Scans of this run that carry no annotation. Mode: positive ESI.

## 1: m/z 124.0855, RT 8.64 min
MODERATE [15-50%] | 105.9566
MAJOR [50-100%] | 124.0869

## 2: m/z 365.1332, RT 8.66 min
MINOR [0-15%] | 363.3145 / 363.2500 / 363.2120 / 347.1681 / 338.8989 / 331.1604 / 309.0901 / 249.1430 / 243.0915 / 221.2201 / 165.0905 / 158.9639 / 133.0652
MODERATE [15-50%] | 284.0464 / 162.8846
MAJOR [50-100%] | 365.1364

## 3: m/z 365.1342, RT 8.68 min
MINOR [0-15%] | 363.2159 / 362.8517 / 359.3286 / 349.1972 / 347.3055 / 309.2093 / 198.1420 / 167.1027 / 151.0993 / 124.1193
MAJOR [50-100%] | 365.1378

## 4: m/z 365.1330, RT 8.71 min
MINOR [0-15%] | 363.2209 / 233.2297 / 167.1001
MODERATE [15-50%] | 325.1825 / 289.1743 / 121.1004
MAJOR [50-100%] | 365.1357

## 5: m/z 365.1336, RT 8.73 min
MINOR [0-15%] | 363.2682 / 363.2036 / 363.1505 / 347.2750 / 327.0663 / 157.0934 / 145.9514
MODERATE [15-50%] | 363.1771
MAJOR [50-100%] | 365.1355

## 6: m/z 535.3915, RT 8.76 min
MINOR [0-15%] | 533.2933 / 532.4199 / 532.3350 / 519.3930 / 480.3916 / 471.1654 / 460.3779 / 430.9406 / 344.1094 / 337.1043 / 332.8362 / 300.3123 / 283.2936 / 275.1883 / 263.2752 / 251.1237 / 249.1772 / 233.1747 / 207.0988 / 203.0493 / 195.1006 / 159.1344 / 133.1017
MODERATE [15-50%] | 533.3932 / 282.2801 / 281.2971 / 165.1030
MAJOR [50-100%] | 535.3943

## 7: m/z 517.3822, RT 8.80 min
MINOR [0-15%] | 515.4532 / 515.3854 / 515.3516 / 515.3176 / 507.5444 / 442.8547 / 441.7867 / 430.2970 / 415.1602 / 411.3628 / 371.1534 / 337.1673 / 311.0822 / 305.8742 / 298.3526 / 293.2016 / 291.9072 / 261.1121 / 251.1275 / 235.1294 / 234.1250 / 233.0821 / 223.1052 / 203.8991 / 183.0646 / 109.1016
MAJOR [50-100%] | 517.3884 / 233.1125

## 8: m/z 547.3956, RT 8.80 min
MODERATE [15-50%] | 545.4064 / 541.2921 / 508.5453 / 497.2779 / 472.7717 / 430.3747 / 407.3457 / 405.3746 / 397.3832 / 390.2538 / 387.6773 / 366.4151 / 359.2533 / 298.3448 / 292.1556 / 282.3174 / 265.1430 / 255.2324 / 237.1544 / 233.1733 / 233.1509 / 206.1375 / 177.1106 / 175.1337 / 175.1096 / 151.1091 / 101.0939
MAJOR [50-100%] | 547.3991

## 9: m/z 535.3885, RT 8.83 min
MINOR [0-15%] | 533.4226 / 532.3215 / 509.2677 / 405.1734 / 367.0284 / 283.2846 / 278.1664 / 262.1972 / 254.2483 / 243.1751 / 179.1115
MODERATE [15-50%] | 533.3878 / 532.5558 / 437.3767 / 355.3251 / 324.8053 / 306.8182 / 299.3083 / 281.2939 / 281.1649 / 250.9818 / 247.1538 / 211.1335 / 208.1032 / 195.1425 / 163.1056 / 101.0777
MAJOR [50-100%] | 282.2786

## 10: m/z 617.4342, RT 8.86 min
MODERATE [15-50%] | 615.7554 / 615.4394 / 615.4088 / 614.9522 / 527.3932 / 406.2605 / 393.3594 / 363.2176 / 361.1727 / 351.3062 / 335.1913 / 333.1657 / 282.0527 / 281.2481 / 275.1720 / 249.0768 / 215.1749 / 206.1429 / 203.1516 / 199.1410 / 189.0894 / 185.8909 / 179.0636 / 175.1324 / 158.9964 / 117.0909 / 109.0993
MAJOR [50-100%] | 617.4382

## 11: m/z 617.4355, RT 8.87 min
MINOR [0-15%] | 615.4547 / 614.4819 / 601.4451 / 579.5676 / 562.3989 / 527.4035 / 480.0042 / 479.3718 / 411.3691 / 407.3696 / 361.2375 / 340.3046 / 331.1931 / 331.1586 / 319.1918 / 295.2407 / 292.2133 / 279.1608 / 263.1239 / 233.1781 / 226.0327 / 212.9986 / 199.1496 / 176.1392 / 158.1064 / 117.0922 / 114.8883
MAJOR [50-100%] | 617.4354

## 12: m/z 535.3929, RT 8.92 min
MINOR [0-15%] | 533.3732 / 533.3278 / 532.7068 / 532.3507 / 531.8661 / 530.7139 / 526.9632 / 447.3321 / 311.3096 / 271.2775 / 256.2684 / 251.0478 / 233.1532 / 224.7704
MODERATE [15-50%] | 533.4039 / 337.0953 / 309.3240 / 299.3018 / 283.2915 / 281.2951
MAJOR [50-100%] | 535.3960 / 282.2768

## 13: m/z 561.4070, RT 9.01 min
MINOR [0-15%] | 559.3236 / 558.4061 / 495.4055 / 483.4137 / 398.9290 / 389.2591 / 369.1496 / 359.2457 / 310.2959 / 279.0544 / 81.0318
MODERATE [15-50%] | 559.8235 / 559.3950 / 559.2676 / 553.0262 / 545.4003 / 431.3015 / 396.9942 / 395.1790 / 380.7486 / 345.2823 / 323.1463 / 307.1956 / 279.1543 / 261.1475 / 249.1061
MAJOR [50-100%] | 561.4070 / 559.5184

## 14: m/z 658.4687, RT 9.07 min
MODERATE [15-50%] | 658.4744 / 656.4935 / 632.9310 / 554.3784 / 545.3828 / 487.3387 / 421.0182 / 412.3579 / 375.2570 / 369.2609 / 366.2956 / 347.2711 / 327.2427 / 311.2111 / 311.1830 / 307.2399 / 250.2122 / 234.1729 / 233.1763 / 204.0975 / 192.1548 / 174.1567 / 173.1579 / 173.1175 / 117.0882 / 115.1102 / 115.0395
MAJOR [50-100%] | 401.2304

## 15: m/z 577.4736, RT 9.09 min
MINOR [0-15%] | 574.3763 / 561.3923 / 561.3546 / 558.4141 / 532.7391 / 479.3621 / 451.3807 / 406.2802 / 392.8852 / 386.1799 / 295.2709 / 281.2938 / 233.1868 / 123.0895 / 115.1187 / 112.0835
MODERATE [15-50%] | 575.3910 / 519.2704 / 369.2366 / 337.1043 / 335.4099 / 267.1507 / 261.1179 / 176.1335 / 175.1369 / 135.9357 / 117.0913
MAJOR [50-100%] | 577.4796

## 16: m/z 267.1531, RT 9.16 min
MINOR [0-15%] | 265.1402 / 231.1512 / 226.9497 / 210.0847 / 135.8687
MAJOR [50-100%] | 267.1564

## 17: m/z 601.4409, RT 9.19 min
MINOR [0-15%] | 599.4272 / 546.3637 / 506.5536 / 409.2614 / 347.2206 / 317.1248 / 315.1560 / 291.2103 / 279.1877 / 275.1396 / 272.2535 / 267.1548 / 262.9917 / 232.0728 / 211.1311 / 174.1259 / 166.1056 / 116.1169
MODERATE [15-50%] | 593.7394 / 412.3796 / 411.3625 / 365.1380 / 318.1690 / 303.1533 / 268.9644 / 209.1191
MAJOR [50-100%] | 601.4442 / 317.1742

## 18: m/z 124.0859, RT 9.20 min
MINOR [0-15%] | 124.1124 / 123.0897
MODERATE [15-50%] | 124.0370
MAJOR [50-100%] | 124.0868

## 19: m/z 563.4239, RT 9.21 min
MINOR [0-15%] | 497.3968 / 310.2953 / 179.1088
MODERATE [15-50%] | 561.8079 / 561.4052 / 561.3232 / 560.5247 / 560.3997 / 547.4474 / 485.2929 / 470.7724 / 469.3389 / 393.2684 / 359.2148 / 337.1045 / 310.3234 / 296.3294 / 296.1306 / 289.1978 / 282.2801 / 279.1555 / 276.1771 / 254.0800 / 213.1116 / 173.1545 / 158.9612 / 127.1121
MAJOR [50-100%] | 563.4294

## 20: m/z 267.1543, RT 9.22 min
MODERATE [15-50%] | 265.1431 / 233.2721 / 232.0692 / 207.1333 / 80.9653
MAJOR [50-100%] | 267.1579

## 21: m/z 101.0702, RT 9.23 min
MINOR [0-15%] | 100.0750
MODERATE [15-50%] | 100.1408
MAJOR [50-100%] | 101.0701

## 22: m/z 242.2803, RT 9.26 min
MODERATE [15-50%] | 107.9664
MAJOR [50-100%] | 242.2830

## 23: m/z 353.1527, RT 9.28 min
MINOR [0-15%] | 295.9242 / 261.9031
MODERATE [15-50%] | 351.2075 / 334.2083 / 247.1656 / 131.0873
MAJOR [50-100%] | 353.1561

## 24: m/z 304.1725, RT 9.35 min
MINOR [0-15%] | 289.1399 / 265.1298 / 261.8906 / 204.8465 / 114.0804
MODERATE [15-50%] | 165.0108
MAJOR [50-100%] | 113.0571

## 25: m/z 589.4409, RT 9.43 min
MINOR [0-15%] | 546.0153 / 528.4525 / 270.2433 / 233.1696 / 198.8607
MODERATE [15-50%] | 587.6417 / 587.5381 / 587.4703 / 587.4578 / 587.2893 / 586.9081 / 586.4672 / 570.5051 / 524.3358 / 420.9265 / 413.3896 / 366.1413 / 365.1322 / 352.7946 / 331.2301 / 310.3070 / 309.1224 / 308.9824 / 243.1635 / 231.1003 / 117.0922 / 87.0408
MAJOR [50-100%] | 589.4456

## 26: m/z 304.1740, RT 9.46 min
MINOR [0-15%] | 287.1510 / 279.9081
MODERATE [15-50%] | 178.0535 / 115.0683 / 114.0622
MAJOR [50-100%] | 113.0608

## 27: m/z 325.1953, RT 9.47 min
MODERATE [15-50%] | 302.1014
MAJOR [50-100%] | 323.2409 / 323.2159 / 323.1848 / 284.9617 / 280.9419 / 267.1331 / 263.1317 / 262.8636 / 253.1018 / 243.8853 / 224.1187 / 202.8606 / 158.9669 / 90.9751

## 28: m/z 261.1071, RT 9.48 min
MODERATE [15-50%] | 245.1519 / 225.1567 / 206.1235 / 189.0900 / 127.0767
MAJOR [50-100%] | 261.1087

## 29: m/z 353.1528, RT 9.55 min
MINOR [0-15%] | 333.1599 / 311.9498 / 258.0411 / 256.8237 / 217.0485
MODERATE [15-50%] | 351.3585 / 351.2193 / 351.1941 / 351.1829 / 216.9195
MAJOR [50-100%] | 353.1560

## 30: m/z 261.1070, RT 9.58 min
MODERATE [15-50%] | 206.1000
MAJOR [50-100%] | 245.1543 / 243.1472 / 227.1656 / 219.1308 / 208.1349 / 189.0922

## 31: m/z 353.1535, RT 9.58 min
MODERATE [15-50%] | 351.1719 / 351.1234 / 296.1787 / 292.0939 / 287.1998 / 237.1081 / 222.9799 / 140.1638 / 101.0978
MAJOR [50-100%] | 353.1545 / 351.2165

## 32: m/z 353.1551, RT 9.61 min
MINOR [0-15%] | 349.7628 / 293.1671 / 287.1898 / 236.1707
MODERATE [15-50%] | 351.1459 / 351.1198 / 317.1667 / 229.1630 / 226.9436 / 185.0962 / 175.1361 / 173.1572
MAJOR [50-100%] | 353.1556 / 351.2141

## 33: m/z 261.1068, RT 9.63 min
MINOR [0-15%] | 243.1380
MODERATE [15-50%] | 227.1657 / 209.1533 / 207.1421 / 179.0370 / 107.0931
MAJOR [50-100%] | 261.1088

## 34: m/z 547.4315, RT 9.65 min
MINOR [0-15%] | 538.3950 / 536.2808 / 534.5067 / 512.3874 / 511.4051 / 479.2626 / 387.2497 / 348.1930 / 330.7329 / 309.1286 / 305.1290 / 299.3542 / 299.1406 / 265.1045 / 263.0882 / 262.8783 / 249.2216 / 228.9642 / 101.0738
MODERATE [15-50%] | 545.3784 / 337.1086 / 298.3491 / 264.1652 / 217.1221 / 162.9939
MAJOR [50-100%] | 547.4310 / 263.1628

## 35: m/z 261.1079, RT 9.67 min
MINOR [0-15%] | 225.1562 / 191.0334
MODERATE [15-50%] | 242.1393 / 204.1351
MAJOR [50-100%] | 261.1102

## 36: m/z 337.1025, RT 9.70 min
MINOR [0-15%] | 335.1894 / 335.1553 / 334.3355 / 318.1999 / 317.1989 / 297.0674 / 290.2863 / 269.1602 / 268.1678 / 257.2519 / 195.0899 / 169.0883 / 157.8436 / 151.0993 / 113.0578
MAJOR [50-100%] | 337.1061

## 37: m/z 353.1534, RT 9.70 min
MINOR [0-15%] | 351.1686 / 313.0275 / 309.2338 / 307.1536 / 267.1090 / 216.9169 / 173.1600
MODERATE [15-50%] | 351.2147 / 335.2793 / 80.9511
MAJOR [50-100%] | 353.1556

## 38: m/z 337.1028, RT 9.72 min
MINOR [0-15%] | 335.1880 / 335.1080 / 332.1289 / 331.8640 / 321.2767 / 319.1812 / 308.0898 / 301.2248 / 291.1251 / 279.0777 / 258.2559 / 204.0925 / 179.0612
MAJOR [50-100%] | 337.1064

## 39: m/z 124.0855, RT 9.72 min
MINOR [0-15%] | 124.0350 / 123.0898
MODERATE [15-50%] | 123.9609
MAJOR [50-100%] | 124.0866

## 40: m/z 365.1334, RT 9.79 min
MINOR [0-15%] | 363.2809 / 363.2208 / 363.1839 / 309.1326 / 297.1672 / 276.9859 / 251.1276 / 249.1496 / 242.8249 / 226.9500 / 208.8945 / 206.8960 / 196.8660 / 87.9796
MAJOR [50-100%] | 365.1384

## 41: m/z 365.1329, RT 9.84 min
MINOR [0-15%] | 363.2733 / 363.2467 / 363.1443 / 347.1798 / 338.1153 / 309.1676 / 251.1371 / 244.7995 / 235.0890 / 226.9526 / 158.9666 / 101.0680 / 90.9766
MODERATE [15-50%] | 243.0981
MAJOR [50-100%] | 365.1366

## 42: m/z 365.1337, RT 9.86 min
MINOR [0-15%] | 349.2122 / 319.8077 / 309.1288 / 307.1468 / 265.1371 / 265.0852 / 231.0847 / 231.0453 / 206.8959
MAJOR [50-100%] | 365.1378

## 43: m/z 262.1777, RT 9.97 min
MINOR [0-15%] | 245.1616 / 242.8938 / 221.8909 / 220.1914 / 203.1809
MODERATE [15-50%] | 205.0274 / 190.0939 / 189.0958 / 184.8777
MAJOR [50-100%] | 262.1815

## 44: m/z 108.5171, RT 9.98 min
MODERATE [15-50%] | 102.9466 / 98.9450 / 90.9463 / 84.9467 / 74.9394
MAJOR [50-100%] | 106.0165 / 98.0133 / 97.9543 / 97.0251 / 89.9614 / 87.0037 / 79.0171 / 78.9676 / 76.9036

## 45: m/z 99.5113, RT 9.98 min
MODERATE [15-50%] | 97.9473 / 97.0310 / 96.9879 / 92.9465 / 91.0090 / 90.0068 / 89.0026 / 88.0218 / 88.0064 / 85.9315 / 79.0030 / 74.9394
MAJOR [50-100%] | 97.0089

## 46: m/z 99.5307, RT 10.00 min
MODERATE [15-50%] | 97.9509 / 92.9453 / 91.0277 / 88.0039 / 87.0034 / 82.0008 / 80.9940 / 79.0180
MAJOR [50-100%] | 97.0285 / 97.0099 / 88.0234

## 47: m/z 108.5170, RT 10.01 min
MODERATE [15-50%] | 100.0353 / 100.0055 / 98.9983 / 98.0121 / 94.9450 / 92.9511 / 91.0258 / 90.9575 / 89.9625 / 88.0038 / 84.9464 / 76.9995 / 74.9736
MAJOR [50-100%] | 107.0115 / 106.0137 / 97.0288 / 97.0098 / 88.0232 / 87.0034

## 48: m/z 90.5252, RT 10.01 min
MODERATE [15-50%] | 90.5249 / 81.5182 / 79.5186
MAJOR [50-100%] | 88.0229 / 79.0179

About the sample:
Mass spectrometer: maXis
This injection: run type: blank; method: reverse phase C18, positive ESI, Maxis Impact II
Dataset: Lululemon clothes study
